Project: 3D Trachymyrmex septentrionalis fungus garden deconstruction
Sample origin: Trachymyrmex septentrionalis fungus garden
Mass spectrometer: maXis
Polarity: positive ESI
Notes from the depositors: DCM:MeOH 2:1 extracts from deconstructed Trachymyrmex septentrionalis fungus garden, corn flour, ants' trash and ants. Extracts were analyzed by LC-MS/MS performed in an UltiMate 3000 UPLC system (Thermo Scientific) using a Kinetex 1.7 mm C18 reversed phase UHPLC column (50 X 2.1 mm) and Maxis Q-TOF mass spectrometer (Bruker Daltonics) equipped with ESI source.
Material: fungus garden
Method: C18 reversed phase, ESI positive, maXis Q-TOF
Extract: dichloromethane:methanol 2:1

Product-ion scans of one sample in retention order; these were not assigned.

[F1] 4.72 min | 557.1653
peakList = {105.075: 3, 109.030: 4, 145.031: 16, 149.031: 3, 151.040: 4, 159.110: 4, 164.123: 3, 169.049: 28, 170.052: 4, 177.054: 100, 178.060: 12, 202.097: 5, 213.126: 3, 229.083: 3, 261.166: 5, 293.203: 4, 305.202: 3, 327.180: 3, 335.185: 5, 368.167: 4, 369.194: 4, 400.087: 4, 403.152: 3, 512.313: 3}

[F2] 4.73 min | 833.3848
peakList = {136.046: 4, 145.031: 5, 177.054: 100, 178.056: 12, 211.107: 8, 213.127: 77, 214.132: 24, 218.091: 3, 231.140: 4, 249.142: 3, 265.154: 66, 266.161: 7, 266.208: 3, 291.135: 6, 351.078: 4, 357.169: 5, 375.179: 16, 375.214: 5, 376.182: 3, 441.199: 36, 442.204: 16, 463.184: 4, 640.320: 5, 641.331: 3, 813.357: 3}

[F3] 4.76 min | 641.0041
peakList = {104.947: 7, 133.065: 11, 147.045: 11, 150.087: 6, 177.054: 61, 178.060: 7, 185.088: 7, 199.184: 6, 218.115: 6, 219.052: 6, 225.103: 6, 235.244: 6, 256.120: 6, 261.133: 6, 262.100: 7, 269.028: 7, 273.123: 6, 280.238: 8, 294.037: 6, 357.126: 9, 385.116: 6, 391.227: 6, 410.177: 6, 423.234: 8, 455.987: 6, 463.178: 9, 495.223: 6, 540.003: 8, 546.231: 6, 582.063: 6, 596.159: 6, 601.967: 7, 602.025: 100, 603.049: 13, 639.235: 22, 641.006: 8}

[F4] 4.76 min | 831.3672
peakList = {125.983: 3, 145.027: 11, 147.043: 4, 149.065: 3, 169.099: 3, 177.055: 100, 178.061: 7, 183.070: 3, 187.067: 4, 211.114: 39, 212.117: 8, 221.085: 4, 228.149: 4, 234.125: 3, 240.121: 3, 248.129: 8, 265.155: 57, 266.155: 10, 291.135: 13, 292.148: 4, 309.027: 4, 325.114: 5, 365.177: 3, 367.177: 4, 373.168: 8, 375.177: 5, 431.143: 3, 441.203: 29, 441.253: 5, 442.211: 5, 445.189: 4, 637.320: 10, 639.602: 3, 747.006: 4, 813.378: 6, 829.026: 5}

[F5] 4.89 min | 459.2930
peakList = {275.110: 100, 276.115: 13, 277.109: 4, 383.277: 5, 401.286: 6, 441.283: 70, 442.287: 18, 443.291: 6, 459.292: 58}

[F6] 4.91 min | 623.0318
peakList = {125.993: 4, 269.937: 4, 287.947: 4, 289.944: 8, 290.927: 5, 291.938: 5, 329.959: 5, 331.952: 12, 333.948: 5, 351.959: 9, 353.953: 5, 373.967: 4, 393.970: 24, 395.964: 5, 411.980: 4, 413.977: 17, 415.972: 15, 416.963: 4, 455.987: 24, 457.982: 8, 475.994: 22, 477.989: 42, 478.991: 5, 540.005: 100, 541.008: 11, 558.016: 34, 623.032: 90}

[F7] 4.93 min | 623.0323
peakList = {269.935: 4, 287.949: 4, 289.943: 8, 290.929: 5, 291.938: 5, 311.949: 4, 329.957: 5, 331.954: 12, 351.959: 11, 352.943: 3, 353.957: 5, 373.964: 4, 393.970: 24, 395.966: 5, 413.976: 14, 415.972: 14, 455.985: 23, 457.982: 6, 475.993: 23, 477.989: 40, 478.988: 5, 494.001: 4, 540.006: 100, 541.009: 10, 558.017: 34, 559.020: 5, 623.032: 93}

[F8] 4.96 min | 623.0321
peakList = {287.947: 5, 289.944: 8, 290.928: 5, 329.958: 4, 331.953: 14, 333.950: 4, 351.960: 9, 353.956: 5, 373.965: 4, 393.970: 21, 395.968: 4, 413.977: 15, 415.971: 14, 455.986: 20, 457.985: 6, 475.994: 23, 477.989: 39, 478.987: 5, 540.006: 100, 541.009: 12, 558.016: 37, 559.021: 4, 623.032: 98}

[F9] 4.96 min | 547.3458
peakList = {147.046: 5, 224.037: 3, 301.124: 2, 305.161: 8, 363.163: 61, 364.124: 2, 364.163: 6, 365.163: 3, 389.155: 2, 471.328: 4, 489.344: 5, 529.335: 70, 530.335: 15, 531.341: 3, 547.346: 100}

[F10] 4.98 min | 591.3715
peakList = {349.182: 2, 407.190: 27, 408.195: 2, 515.362: 2, 533.364: 4, 534.365: 1, 573.361: 46, 574.366: 14, 575.368: 4, 591.372: 100}

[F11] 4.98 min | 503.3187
peakList = {261.129: 9, 319.136: 100, 320.140: 14, 427.302: 5, 428.307: 3, 445.315: 6, 485.306: 68, 486.314: 14, 487.319: 4, 503.319: 66}

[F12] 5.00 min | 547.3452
peakList = {305.155: 6, 363.161: 57, 364.166: 12, 365.165: 4, 471.329: 5, 489.334: 6, 490.346: 2, 529.335: 74, 530.337: 21, 531.341: 5, 547.345: 100}

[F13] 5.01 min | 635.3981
peakList = {119.051: 1, 149.066: 1, 163.121: 1, 177.055: 2, 182.074: 1, 189.122: 1, 191.077: 1, 191.145: 1, 212.134: 1, 223.073: 1, 233.115: 1, 261.125: 1, 267.093: 1, 323.225: 1, 325.153: 1, 347.165: 1, 349.198: 1, 365.171: 1, 368.122: 1, 440.138: 1, 451.212: 7, 452.213: 1, 472.081: 1, 559.383: 1, 560.385: 1, 577.398: 2, 578.352: 1, 578.402: 1, 617.248: 1, 617.386: 24, 618.333: 1, 618.394: 5, 619.397: 2, 633.308: 1, 633.382: 1, 635.398: 100}

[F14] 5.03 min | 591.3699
peakList = {349.184: 4, 407.189: 25, 408.189: 5, 515.350: 3, 533.370: 7, 534.376: 2, 573.361: 46, 574.365: 16, 575.374: 4, 591.373: 100}

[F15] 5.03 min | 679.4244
peakList = {97.066: 1, 104.044: 1, 109.098: 1, 147.041: 2, 177.053: 1, 227.137: 1, 235.152: 1, 254.190: 1, 263.135: 1, 276.161: 1, 285.119: 1, 285.186: 1, 317.207: 1, 335.182: 1, 335.217: 1, 343.085: 1, 349.184: 1, 352.222: 1, 357.199: 1, 367.169: 2, 373.138: 1, 391.216: 1, 410.281: 1, 461.178: 2, 462.030: 1, 462.179: 2, 487.190: 1, 495.231: 2, 549.343: 1, 603.408: 1, 621.419: 3, 660.733: 1, 661.411: 11, 662.416: 5, 663.419: 2, 679.425: 100}

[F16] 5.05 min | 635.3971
peakList = {133.086: 1, 177.056: 1, 393.200: 1, 451.215: 10, 452.220: 2, 559.383: 1, 560.392: 1, 577.395: 3, 578.396: 2, 617.279: 1, 617.388: 21, 618.389: 9, 619.398: 2, 635.398: 100}

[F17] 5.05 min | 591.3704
peakList = {147.044: 5, 147.115: 3, 159.065: 3, 183.004: 2, 194.088: 3, 201.106: 3, 222.184: 3, 239.033: 3, 239.082: 3, 257.149: 3, 269.143: 3, 296.049: 3, 300.159: 3, 301.105: 4, 309.170: 3, 327.085: 3, 333.178: 2, 341.734: 3, 343.237: 3, 349.188: 4, 360.248: 3, 391.137: 3, 396.182: 3, 397.141: 3, 407.189: 15, 408.195: 11, 439.296: 3, 485.051: 2, 496.064: 3, 515.383: 2, 517.325: 2, 573.359: 34, 574.367: 10, 575.363: 6, 586.393: 2, 591.370: 100}

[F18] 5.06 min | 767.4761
peakList = {142.942: 2, 144.073: 2, 148.049: 2, 175.091: 2, 177.049: 2, 187.108: 2, 214.131: 2, 237.111: 2, 241.047: 2, 311.133: 2, 322.201: 2, 347.146: 2, 409.160: 2, 425.090: 2, 566.859: 2, 580.258: 2, 597.318: 2, 697.421: 2, 701.393: 2, 749.456: 7, 751.436: 2, 763.517: 2, 767.474: 100}

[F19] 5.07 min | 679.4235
peakList = {103.040: 3, 133.087: 1, 154.061: 1, 161.099: 1, 175.096: 1, 203.065: 1, 207.119: 1, 216.118: 1, 221.133: 1, 246.076: 1, 260.075: 1, 262.120: 1, 273.102: 1, 283.084: 1, 349.003: 1, 349.045: 1, 349.202: 1, 353.208: 1, 355.179: 1, 367.180: 4, 371.174: 1, 375.186: 1, 385.189: 1, 407.128: 1, 437.247: 1, 461.082: 1, 478.197: 1, 495.240: 5, 496.244: 1, 603.418: 1, 621.408: 2, 643.305: 1, 661.412: 18, 662.418: 5, 663.416: 1, 679.423: 100}

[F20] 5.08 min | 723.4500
peakList = {103.039: 1, 117.036: 1, 128.038: 1, 133.088: 1, 147.048: 2, 163.043: 1, 165.128: 1, 167.070: 1, 177.057: 5, 177.116: 1, 209.104: 1, 261.120: 1, 265.165: 1, 285.107: 1, 291.200: 1, 293.212: 1, 299.078: 1, 302.197: 1, 333.206: 1, 355.184: 2, 367.186: 1, 411.188: 1, 463.168: 1, 498.247: 1, 503.218: 1, 519.979: 1, 539.266: 3, 622.436: 1, 653.357: 1, 665.457: 2, 666.446: 1, 681.271: 1, 705.436: 11, 706.441: 5, 707.404: 1, 723.450: 100}

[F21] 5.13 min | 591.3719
peakList = {133.091: 7, 134.072: 5, 155.029: 6, 177.090: 5, 179.115: 7, 183.091: 6, 201.123: 5, 204.077: 6, 210.089: 5, 219.145: 6, 225.117: 5, 257.090: 6, 278.042: 5, 279.131: 6, 281.131: 9, 283.116: 8, 292.221: 5, 324.221: 5, 331.157: 6, 333.202: 7, 335.218: 5, 349.178: 10, 367.183: 15, 371.108: 5, 371.169: 6, 385.187: 16, 407.184: 21, 408.185: 9, 420.159: 5, 427.290: 5, 462.276: 5, 507.267: 5, 533.354: 6, 534.372: 6, 573.262: 6, 591.377: 100}

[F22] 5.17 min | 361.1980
peakList = {102.092: 25, 108.071: 6, 118.957: 6, 119.040: 6, 119.088: 5, 123.120: 6, 145.051: 10, 184.134: 17, 191.026: 5, 194.118: 8, 197.053: 6, 201.119: 6, 202.108: 21, 222.148: 5, 227.145: 12, 233.071: 6, 243.937: 6, 245.075: 7, 249.998: 5, 277.039: 7, 284.198: 6, 285.181: 7, 312.310: 5, 329.179: 12, 350.163: 5, 357.164: 8, 361.196: 100}

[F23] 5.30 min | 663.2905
peakList = {109.101: 3, 155.008: 4, 263.238: 4, 333.203: 19, 334.209: 11, 335.212: 5, 337.272: 100, 338.277: 29, 339.278: 3, 349.169: 4, 350.175: 4, 355.186: 10, 367.180: 8, 368.178: 6}

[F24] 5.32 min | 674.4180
peakList = {186.070: 8, 201.093: 15, 202.099: 3, 245.083: 100, 246.088: 17, 247.088: 5, 261.108: 4, 347.180: 3}

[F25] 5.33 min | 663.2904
peakList = {105.072: 4, 123.114: 5, 133.106: 4, 135.122: 5, 155.011: 6, 161.136: 4, 177.051: 5, 261.110: 17, 262.112: 5, 263.117: 3, 265.076: 4, 296.089: 4, 302.043: 3, 309.019: 3, 317.223: 3, 332.189: 3, 333.205: 50, 334.208: 41, 335.219: 100, 336.221: 24, 337.164: 4, 337.234: 66, 337.272: 77, 338.234: 14, 338.276: 31, 339.234: 3, 347.186: 5, 349.162: 4, 349.194: 12, 368.183: 5, 371.210: 4, 602.037: 3}

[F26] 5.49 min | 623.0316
peakList = {283.019: 6, 289.944: 8, 290.927: 4, 329.956: 4, 331.953: 12, 351.959: 8, 373.963: 4, 393.970: 21, 395.966: 4, 413.976: 15, 415.971: 13, 455.988: 19, 457.983: 6, 475.993: 21, 477.988: 37, 478.988: 4, 540.005: 98, 541.007: 12, 558.015: 30, 623.031: 100}

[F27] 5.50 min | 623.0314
peakList = {269.937: 4, 287.947: 4, 289.943: 8, 290.928: 3, 318.298: 4, 329.956: 4, 331.954: 11, 333.949: 4, 351.960: 8, 353.957: 4, 373.963: 4, 393.970: 22, 413.976: 14, 415.972: 13, 455.988: 16, 457.985: 6, 475.993: 22, 477.989: 36, 478.990: 4, 540.006: 100, 541.009: 11, 558.017: 32, 559.016: 4, 623.032: 91}

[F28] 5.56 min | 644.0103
peakList = {163.113: 3, 177.059: 3, 186.105: 3, 230.095: 3, 331.079: 3, 331.187: 100, 332.193: 36, 333.202: 10, 335.221: 54, 336.219: 12, 337.247: 3, 337.276: 3, 338.274: 5, 366.124: 4, 602.024: 6, 644.007: 8}

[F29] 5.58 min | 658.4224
peakList = {127.033: 10, 171.026: 4, 185.073: 3, 185.100: 28, 186.105: 63, 187.109: 10, 225.104: 3, 230.096: 100, 231.101: 17, 319.880: 3, 322.159: 3, 331.185: 33, 332.189: 12, 333.202: 7, 335.232: 5, 337.262: 4, 347.154: 11, 351.180: 4, 351.212: 5, 353.165: 4, 365.162: 42, 367.181: 18, 473.199: 7, 519.341: 5, 560.397: 4, 578.415: 30, 579.415: 10, 614.432: 17, 615.443: 3, 616.430: 4, 622.412: 7}

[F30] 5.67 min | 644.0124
peakList = {120.077: 4, 157.139: 3, 186.100: 4, 216.146: 3, 315.165: 5, 331.188: 8, 333.201: 100, 334.160: 5, 334.206: 18, 335.217: 38, 436.963: 4, 602.016: 6, 644.019: 10}

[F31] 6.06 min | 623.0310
peakList = {287.949: 4, 289.942: 7, 290.926: 3, 291.938: 4, 331.952: 13, 349.961: 3, 351.959: 8, 353.955: 5, 373.963: 4, 393.971: 20, 395.964: 4, 413.976: 13, 415.971: 12, 455.986: 17, 457.983: 8, 475.993: 22, 477.989: 42, 478.992: 6, 540.006: 100, 541.010: 10, 558.017: 31, 623.031: 91}

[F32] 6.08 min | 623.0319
peakList = {287.947: 4, 289.944: 7, 290.926: 4, 291.940: 4, 329.956: 5, 331.953: 11, 351.961: 9, 353.955: 5, 373.965: 5, 393.971: 21, 395.967: 4, 413.976: 14, 415.973: 13, 455.986: 21, 457.981: 7, 475.993: 21, 477.990: 38, 478.984: 4, 540.006: 100, 541.009: 13, 558.016: 33, 559.019: 5, 623.031: 99}

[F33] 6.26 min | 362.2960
peakList = {102.091: 17, 104.105: 10, 119.079: 6, 123.119: 20, 124.121: 6, 128.108: 6, 136.084: 6, 145.052: 16, 162.087: 6, 184.094: 7, 184.140: 9, 195.041: 8, 202.109: 100, 203.109: 14, 228.125: 7, 245.160: 5, 246.133: 6, 247.033: 7, 283.262: 43, 283.712: 6, 284.269: 13, 285.186: 7, 297.228: 6, 302.197: 11, 303.195: 8, 327.229: 6, 337.198: 5, 340.317: 49, 341.245: 32, 341.324: 14, 345.238: 7, 351.188: 6}

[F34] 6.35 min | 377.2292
peakList = {110.073: 4, 112.039: 5, 145.051: 3, 147.109: 5, 150.048: 3, 157.102: 4, 165.002: 4, 181.118: 3, 186.924: 3, 197.132: 5, 202.110: 13, 209.133: 3, 255.068: 3, 255.175: 3, 283.269: 4, 289.148: 4, 302.180: 3, 308.251: 3, 313.179: 18, 314.176: 9, 320.142: 3, 330.187: 3, 339.192: 18, 340.176: 5, 345.202: 9, 360.155: 3, 375.243: 4, 375.302: 5, 377.228: 100}

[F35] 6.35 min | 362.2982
peakList = {102.095: 61, 103.094: 11, 109.106: 4, 110.100: 4, 123.113: 18, 124.122: 7, 128.109: 6, 143.095: 5, 144.072: 4, 145.050: 10, 174.074: 4, 184.170: 10, 185.100: 5, 202.108: 27, 203.104: 5, 223.129: 5, 226.995: 3, 231.100: 4, 241.202: 4, 257.187: 5, 280.289: 5, 283.263: 77, 284.180: 4, 284.269: 14, 285.281: 4, 300.289: 5, 302.194: 53, 303.193: 14, 307.225: 4, 318.160: 4, 324.218: 7, 340.322: 100, 341.238: 5, 341.326: 27, 342.325: 4, 360.315: 4}

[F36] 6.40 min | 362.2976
peakList = {101.025: 5, 102.093: 81, 103.097: 7, 109.108: 6, 121.098: 8, 123.119: 37, 124.120: 12, 139.077: 6, 145.051: 9, 157.095: 5, 163.078: 7, 166.100: 6, 166.158: 5, 167.166: 5, 172.124: 5, 188.087: 5, 202.107: 24, 207.063: 5, 251.077: 11, 275.067: 5, 283.193: 6, 283.261: 100, 284.186: 7, 284.267: 15, 285.183: 8, 285.272: 6, 300.294: 12, 301.141: 12, 302.195: 62, 303.200: 9, 323.197: 6, 340.321: 99, 341.324: 16, 343.198: 5, 360.208: 7, 362.298: 8}

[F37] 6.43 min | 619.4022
peakList = {269.934: 4, 287.947: 3, 289.943: 5, 290.929: 3, 291.939: 3, 311.945: 3, 329.957: 3, 331.953: 11, 333.948: 4, 351.959: 8, 352.943: 3, 353.957: 5, 373.962: 4, 391.975: 3, 393.970: 25, 413.978: 14, 415.974: 14, 451.216: 8, 455.986: 20, 457.983: 5, 475.993: 18, 477.989: 42, 540.005: 100, 541.012: 8, 558.016: 33, 561.397: 5, 619.403: 93}

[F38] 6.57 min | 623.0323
peakList = {289.944: 5, 290.928: 4, 329.956: 4, 331.955: 11, 351.959: 8, 353.958: 3, 373.963: 4, 393.971: 19, 395.966: 5, 413.975: 13, 415.973: 14, 455.987: 18, 457.982: 5, 475.993: 20, 477.990: 38, 478.985: 4, 540.006: 100, 541.009: 10, 558.016: 30, 559.020: 3, 623.032: 91}

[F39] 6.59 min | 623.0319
peakList = {269.936: 5, 287.947: 5, 289.944: 7, 290.929: 4, 291.940: 6, 309.952: 3, 329.955: 4, 331.954: 11, 333.950: 5, 349.966: 4, 351.959: 7, 353.955: 6, 371.968: 4, 391.976: 4, 393.970: 24, 395.967: 4, 413.976: 16, 415.970: 13, 416.963: 3, 455.987: 22, 457.982: 6, 475.993: 24, 477.989: 45, 478.981: 4, 540.005: 99, 541.007: 14, 558.016: 36, 559.017: 4, 623.032: 100}

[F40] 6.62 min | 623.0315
peakList = {125.993: 4, 267.940: 3, 269.936: 4, 287.947: 4, 289.943: 7, 290.926: 4, 291.938: 5, 311.948: 4, 329.958: 4, 331.953: 14, 351.959: 9, 352.946: 4, 353.953: 5, 373.962: 5, 391.974: 4, 393.970: 24, 395.967: 5, 413.977: 17, 415.972: 14, 416.966: 3, 455.986: 22, 457.983: 7, 475.993: 25, 477.988: 40, 478.992: 4, 540.005: 100, 541.009: 12, 558.017: 36, 559.016: 5, 623.032: 88}
